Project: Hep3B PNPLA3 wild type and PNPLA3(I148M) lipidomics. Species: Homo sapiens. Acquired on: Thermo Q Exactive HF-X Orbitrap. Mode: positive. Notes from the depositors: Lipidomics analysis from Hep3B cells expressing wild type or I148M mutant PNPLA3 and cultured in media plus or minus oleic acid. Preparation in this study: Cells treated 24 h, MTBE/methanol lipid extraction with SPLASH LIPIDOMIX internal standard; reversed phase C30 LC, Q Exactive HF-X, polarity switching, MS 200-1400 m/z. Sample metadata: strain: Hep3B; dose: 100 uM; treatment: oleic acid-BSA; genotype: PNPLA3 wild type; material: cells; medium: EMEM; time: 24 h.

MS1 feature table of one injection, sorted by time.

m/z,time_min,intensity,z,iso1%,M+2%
989.7334,14.82,6.1e5,-,-,-
568.5663,14.82,5.5e5,-,-,-
788.6618,14.84,1.7e6,-,-,-
562.5560,14.84,8.3e5,-,-,-
341.3050,14.84,5.4e5,-,-,-
580.5657,14.84,5.4e5,-,-,-
686.5733,14.85,3.0e6,1,51,-
691.5272,14.85,2.6e6,1,46,-
707.4977,14.85,1.4e6,1,56,-
1027.9129,14.87,1.1e6,1,73,-
1175.8128,14.90,7.5e5,1,57,-
480.5140,14.90,7.3e5,-,-,-
781.5837,14.90,5.9e5,-,-,-
654.5793,14.93,7.1e5,1,48,-
614.5868,14.93,6.8e5,1,40,-
1151.8138,14.94,6.7e6,1,68,26
1156.7694,14.94,4.8e6,1,67,28
723.6016,14.94,4.2e6,1,48,-
630.6179,14.94,2.1e6,1,52,13
1116.7768,14.94,1.9e6,1,59,24
734.6054,14.94,6.8e5,-,-,-
648.6278,14.94,6.3e5,1,42,-
632.5976,14.94,5.8e5,1,52,-
1005.8559,14.96,1.5e6,1,54,20
831.6947,14.96,1.5e6,1,63,17
671.5609,14.96,1.4e6,1,51,-
688.5873,14.97,8.1e6,1,50,10
693.5430,14.97,6.5e6,1,46,12
761.6512,14.97,3.8e6,1,50,-
776.6158,14.97,2.6e6,1,47,-
709.5171,14.97,2.2e6,1,52,13
707.6052,14.97,2.0e6,1,48,-
868.6059,14.97,9.5e5,1,61,-
725.6870,14.97,7.8e5,1,53,-
745.6561,15.00,4.0e6,-,-,-
729.6610,15.00,2.0e6,1,43,-
796.6659,15.00,7.8e5,1,52,-
415.3202,15.01,1.1e6,1,27,-
735.5324,15.03,4.8e6,1,53,14
741.6134,15.03,1.5e6,1,54,-
227.0702,15.03,1.4e6,-,-,-
1416.1258,15.03,6.4e5,1,96,-
697.5765,15.05,2.5e6,1,49,-
1484.9189,15.05,1.5e6,1,98,43
828.6917,15.05,1.0e6,-,-,-
271.1514,15.05,7.6e5,-,-,-
794.5677,15.05,6.8e5,1,53,-
1314.0803,15.06,8.8e5,1,80,32
631.5656,15.06,6.1e5,-,-,-
821.6507,15.08,2.0e6,-,-,-
822.6375,15.08,2.0e6,1,58,-
1337.8669,15.08,1.2e6,1,87,48
804.5902,15.09,5.9e6,1,56,22
764.6402,15.09,9.5e5,1,68,-
1354.8933,15.09,7.8e5,1,76,42
829.6860,15.09,6.2e5,-,-,-
607.4699,15.11,2.1e6,1,40,-
1160.0017,15.11,1.7e6,1,81,33
1201.9922,15.11,6.0e5,1,100,-
591.4958,15.12,6.8e6,1,43,10
551.5032,15.12,5.6e6,1,36,8
1281.8405,15.12,4.6e6,1,68,31
1150.7842,15.12,1.3e6,1,61,40
848.6149,15.12,8.7e5,1,50,-
1155.0477,15.12,7.5e5,-,-,-
826.6245,15.12,5.9e5,-,-,-
1228.0079,15.14,1.3e6,1,89,62
974.7409,15.14,7.2e5,-,-,-
1181.0627,15.15,4.5e6,1,79,34
1130.7526,15.15,2.0e6,1,67,27
679.4814,15.15,1.6e6,-,-,-
604.6009,15.15,1.4e6,1,57,-
1090.7604,15.15,1.2e6,1,57,-
468.3893,15.15,8.6e5,-,-,-
738.6242,15.15,6.3e5,-,-,-
595.5294,15.17,4.3e6,1,41,10
1125.7978,15.17,4.0e6,1,71,26
367.3204,15.17,8.2e5,-,-,-
688.5869,15.18,3.1e6,1,47,15
688.5204,15.18,1.0e6,-,-,-
608.1483,15.18,6.2e5,-,-,-
570.4573,15.20,2.1e6,-,-,-
1254.0233,15.20,1.3e6,1,90,-
214.4659,15.20,1.1e6,-,-,-
676.5868,15.20,6.2e5,-,-,-
556.4416,15.21,1.3e6,-,-,-
247.2418,15.21,1.2e6,-,-,-
723.5103,15.21,8.4e5,-,-,-
713.6556,15.21,6.0e5,-,-,-
337.2734,15.21,5.5e5,-,-,-
663.4533,15.23,3.8e6,1,45,15
265.2525,15.23,2.9e6,1,27,-
633.8812,15.23,1.7e6,-,-,-
680.4810,15.23,1.6e6,1,55,-
689.5207,15.23,9.3e5,-,-,-
694.5983,15.23,9.0e5,-,-,-
672.5255,15.23,8.8e5,-,-,-
341.1230,15.23,8.2e5,-,-,-
644.3277,15.23,7.8e5,-,-,-
705.4972,15.24,2.2e6,1,41,-
643.3138,15.24,1.6e6,-,-,-
711.5137,15.24,1.1e6,1,50,-
337.4699,15.24,9.1e5,-,-,-
770.6503,15.24,7.4e5,1,43,-
634.8741,15.24,7.1e5,-,-,-
773.4846,15.24,6.0e5,-,-,-
1280.0399,15.26,1.9e6,1,90,50
214.4617,15.26,6.0e5,-,-,-
798.6002,15.27,5.8e6,1,48,15
972.7344,15.27,5.3e6,1,62,23
646.5491,15.27,3.7e6,1,27,-
361.2736,15.27,2.8e6,1,32,-
1283.1122,15.27,1.9e6,1,94,46
866.6627,15.27,1.4e6,1,59,-
627.5333,15.27,1.3e6,1,36,-
287.2366,15.27,1.2e6,-,-,-
269.2263,15.27,8.3e5,-,-,-
703.6544,15.27,6.7e5,-,-,-
1288.0651,15.29,4.3e6,1,86,41
985.8811,15.29,2.2e6,-,-,-
526.4312,15.29,1.9e6,-,-,-
846.6375,15.29,1.7e6,1,55,-
836.6155,15.29,1.7e6,1,59,-
482.4049,15.29,1.4e6,-,-,-
714.6030,15.29,1.3e6,1,47,-
540.4469,15.29,1.2e6,-,-,-
890.6629,15.29,8.3e5,1,52,-
892.6787,15.29,6.5e5,1,59,-
1206.7934,15.29,5.7e5,1,48,-
683.5011,15.30,7.1e6,1,39,16
824.6153,15.30,5.1e6,1,53,15
730.5744,15.30,3.3e6,1,54,-
274.2739,15.30,2.8e6,1,19,-
552.5714,15.30,2.7e6,1,37,-
826.6817,15.30,2.5e6,1,45,-
828.6475,15.30,2.1e6,1,49,16
825.6872,15.30,1.9e6,-,-,-
806.6065,15.30,1.1e6,1,49,-
311.2579,15.30,1.0e6,-,-,-
246.2427,15.30,6.4e5,-,-,-
668.6170,15.32,1.1e6,-,-,-
988.7296,15.32,7.9e5,1,52,37
808.6663,15.32,6.2e5,1,68,-
463.4479,15.32,6.1e5,-,-,-
831.6950,15.35,6.0e5,1,51,-
693.5433,15.37,2.4e6,1,44,14
688.5874,15.37,2.1e6,1,62,-
709.5175,15.37,9.0e5,1,41,-
822.5997,15.37,7.5e5,1,45,-
587.5488,15.37,5.4e5,1,45,-
707.6058,15.38,1.9e6,-,-,-
1005.8567,15.38,1.1e6,1,64,32
1485.9517,15.38,7.2e5,1,78,44
1468.9258,15.38,5.5e5,1,84,41
745.6563,15.40,5.7e6,1,45,11
803.6350,15.40,3.0e6,-,-,-
1027.9124,15.40,1.3e6,-,-,-
744.6487,15.41,9.3e5,-,-,-
749.6061,15.41,8.6e5,1,56,-
795.6374,15.43,5.4e5,-,-,-
802.6321,15.45,5.7e6,-,-,-
669.5429,15.46,3.1e6,1,43,11
685.5177,15.46,1.1e6,1,55,-
730.6616,15.46,9.3e5,-,-,-
707.4915,15.46,7.1e5,-,-,-
780.5901,15.47,7.1e6,1,54,11
1134.7876,15.47,3.3e6,1,74,42
664.5875,15.47,2.5e6,-,-,-
946.7190,15.47,2.2e6,1,54,21
725.6873,15.47,9.0e5,-,-,-
1151.8139,15.47,7.7e5,1,69,54
352.2456,15.47,7.5e5,1,23,-
798.6370,15.47,5.8e5,-,-,-
369.3514,15.49,9.4e5,1,34,-
658.5538,15.49,7.9e5,1,40,-
1287.8265,15.49,5.8e5,1,64,-
1156.7690,15.49,5.5e5,1,83,53
642.5795,15.50,7.7e6,1,45,11
602.5871,15.50,7.1e6,1,46,12
1265.8459,15.50,2.9e6,1,69,30
664.6354,15.50,2.5e6,-,-,-
810.5992,15.50,2.0e6,1,57,-
1282.8722,15.50,5.8e5,1,79,-
772.6205,15.52,1.8e6,-,-,-
892.6507,15.52,1.6e6,1,52,22
634.6131,15.52,1.2e6,1,53,-
806.6063,15.52,1.1e6,1,42,-
1325.8672,15.52,8.2e5,1,63,-
656.5951,15.52,7.8e5,-,-,-
578.5872,15.55,4.7e6,1,44,10
600.5696,15.55,1.1e6,1,48,-
622.6268,15.55,6.4e5,1,46,-
638.6190,15.57,1.3e6,1,39,-
271.1515,15.57,9.7e5,-,-,-
576.5714,15.58,5.9e6,1,47,-
594.5820,15.58,5.7e6,1,45,9
616.5639,15.58,5.3e6,1,44,9
934.2704,15.58,2.0e6,1,80,47
933.2701,15.58,1.9e6,-,-,-
659.5013,15.58,1.0e6,1,46,-
